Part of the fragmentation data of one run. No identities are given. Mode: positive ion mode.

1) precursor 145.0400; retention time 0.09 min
M/Z: 56.9651; 84.9598; 85.9631; 97.0075; 99.0439; 102.9702; 103.9555; 104.0084; 118.9675; 120.9807; 121.9660; 122.0192; 134.0121; 138.9911
height: 3.6; 100.0; 2.5; 7.7; 3.0; 27.4; 1.3; 1.3; 1.4; 15.8; 5.8; 76.6; 1.4; 1.8

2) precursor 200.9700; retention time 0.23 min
M/Z: 70.0654; 72.0810; 73.0286; 85.0284; 116.9861; 128.9506; 130.0345; 131.9745; 143.0314; 155.0662; 156.0501; 166.0345; 172.0451; 172.9515; 173.0771; 174.0248; 174.0608; 181.9878; 183.0619; 184.0454; 190.9885; 192.0718
height: 75.0; 2.8; 4.4; 2.6; 2.6; 3.1; 8.6; 3.7; 66.8; 8.7; 20.7; 3.3; 4.1; 2.8; 24.8; 3.7; 30.2; 3.5; 20.2; 100.0; 4.4; 14.4

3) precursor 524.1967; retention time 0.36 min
M/Z: 91.0542; 119.0491; 123.0439; 127.0863; 132.1013; 136.0756; 137.0792; 147.0439; 155.0813; 165.0546; 166.0580; 182.0811; 183.0846
height: 1.3; 6.6; 11.3; 1.1; 1.4; 62.5; 1.7; 9.1; 1.1; 74.7; 2.7; 100.0; 3.8

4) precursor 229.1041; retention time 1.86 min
M/Z: 70.0653; 86.0964; 116.0703; 127.8276; 172.0064; 180.1620; 183.0217; 229.1046
height: 9.7; 14.6; 12.1; 6.3; 14.4; 6.4; 9.9; 100.0

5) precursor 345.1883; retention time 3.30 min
M/Z: 55.0769; 56.0496; 85.9296; 86.0966; 89.0594; 99.8831; 143.0706; 150.9643; 175.9744; 215.8847; 221.2027; 345.1888
height: 5.2; 5.4; 6.5; 10.7; 9.9; 7.6; 8.1; 6.7; 6.5; 7.4; 7.1; 100.0

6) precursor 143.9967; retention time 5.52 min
M/Z: 56.9652; 59.0496; 60.9581; 61.0077; 62.9294; 70.0128; 79.0180; 80.0160; 81.0144; 84.9597; 85.0284; 88.0232; 89.0211; 90.0196; 91.0277; 97.0285; 102.9702; 103.9554; 116.9719; 120.9808; 121.9661; 122.0192
height: 14.2; 4.9; 1.2; 1.0; 5.8; 12.5; 100.0; 1.4; 2.1; 17.9; 2.8; 73.3; 1.0; 1.3; 1.4; 4.1; 5.2; 2.5; 1.4; 2.6; 36.1; 10.4

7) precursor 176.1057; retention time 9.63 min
M/Z: 63.9474; 134.0713; 135.0789; 135.0912; 143.8193; 148.0861
height: 42.2; 98.4; 100.0; 73.2; 52.7; 57.7

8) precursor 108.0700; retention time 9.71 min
M/Z: 67.0420; 68.0498; 81.0574; 93.0452; 108.0684
height: 6.2; 6.7; 8.0; 5.3; 100.0

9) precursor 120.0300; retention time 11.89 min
M/Z: 60.0449; 67.9351; 72.9373; 78.9307; 85.0069; 88.0042; 89.0019; 89.9637; 90.9474; 91.9642; 94.0120; 96.0094; 96.9412; 97.0095; 98.0071; 105.0152; 106.0146; 113.9636; 114.9659; 114.9800; 115.9641; 117.9594
height: 2.8; 6.2; 28.7; 12.9; 31.4; 56.8; 22.9; 6.7; 11.5; 2.8; 9.9; 6.1; 6.1; 49.3; 21.4; 3.1; 8.0; 100.0; 2.8; 2.8; 16.3; 26.1

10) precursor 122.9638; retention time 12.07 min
M/Z: 56.9652; 61.0075; 70.0128; 79.0179; 85.0178; 88.0231
height: 30.2; 1.5; 19.3; 100.0; 1.1; 30.6

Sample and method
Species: Homo sapiens
Mass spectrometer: Q Exactive
Preparation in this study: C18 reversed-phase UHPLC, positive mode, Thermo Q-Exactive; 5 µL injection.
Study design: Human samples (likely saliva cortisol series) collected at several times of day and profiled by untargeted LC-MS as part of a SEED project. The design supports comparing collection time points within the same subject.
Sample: time: 10:00; method: C18 reversed-phase, positive mode, Q Exactive
Title: SEED - - part 1 Jan 2018
